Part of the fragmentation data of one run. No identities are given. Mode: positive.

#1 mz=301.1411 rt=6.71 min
71.0835 <100> 80.0470 <62> 85.1000 <25> 91.0523 <21> 117.9569 <48> 121.0144 <52>
135.0248 <84> 135.0612 <3> 211.0294 <35> 226.1463 <35> 247.0939 <42>

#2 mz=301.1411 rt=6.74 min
58.0638 <100> 69.0679 <29> 71.0494 <22> 91.0551 <18> 134.9730 <22> 160.8651 <39>
177.9711 <17> 191.8631 <23> 200.8790 <54> 216.9920 <33> 220.8272 <18> 220.8793 <15>
259.8502 <4> 281.1968 <12>

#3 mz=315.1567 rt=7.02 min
88.0749 <33> 88.1107 <2> 115.0845 <12> 115.9680 <3> 127.8872 <9> 133.9264 <32>
178.9628 <100> 179.0040 <2> 180.9525 <40> 218.8500 <24>

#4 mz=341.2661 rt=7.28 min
58.0637 <23> 61.9254 <14> 69.0687 <14> 75.0265 <31> 77.0032 <15> 87.9120 <5>
98.9611 <22> 102.9544 <27> 135.1187 <4> 139.8816 <7> 143.1591 <10> 157.0990 <13>
175.1494 <18> 183.1375 <10> 201.1582 <20> 214.9436 <20> 215.8649 <29> 226.2066 <12>
239.8818 <26> 243.0261 <3> 297.2996 <3> 341.2679 <100>

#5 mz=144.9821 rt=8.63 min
60.9361 <2> 62.9284 <100> 63.9275 <6> 64.9266 <70> 65.0376 <4> 103.9562 <11>
105.9547 <4>

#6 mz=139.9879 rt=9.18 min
57.9344 <100> 58.9423 <5> 59.9295 <69> 60.0429 <2> 61.9277 <2> 62.9277 <3>
98.9599 <8> 100.9553 <11>

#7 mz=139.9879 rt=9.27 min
56.0482 <9> 57.9338 <100> 58.0638 <9> 58.9307 <8> 58.9418 <4> 59.0048 <5>
59.9296 <75> 61.9255 <5> 74.9341 <8> 75.0262 <5> 84.0888 <5> 93.0443 <2>
96.0777 <4> 98.9608 <18> 98.9797 <5> 100.0739 <3> 100.9544 <8> 125.0815 <4>
127.0169 <9>

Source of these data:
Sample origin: Mus musculus
MS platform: 1200 series LC/MSD SL
Preparation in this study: Acetonitrile extraction of agarose co-culture of murine fallopian tube cells and ovarian tissue; LC-MS/MS on an Agilent 1200 series LC/MSD SL.
Material: co-culture of fallopian tube cells and ovarian tissue in agarose
Extract: acetonitrile
Project: Norepinephrine extraction from mouse ovary
Tags: Norepinephrine, Ovary, Fallopian tube, Neurotransmitters, Catecholamines
Repository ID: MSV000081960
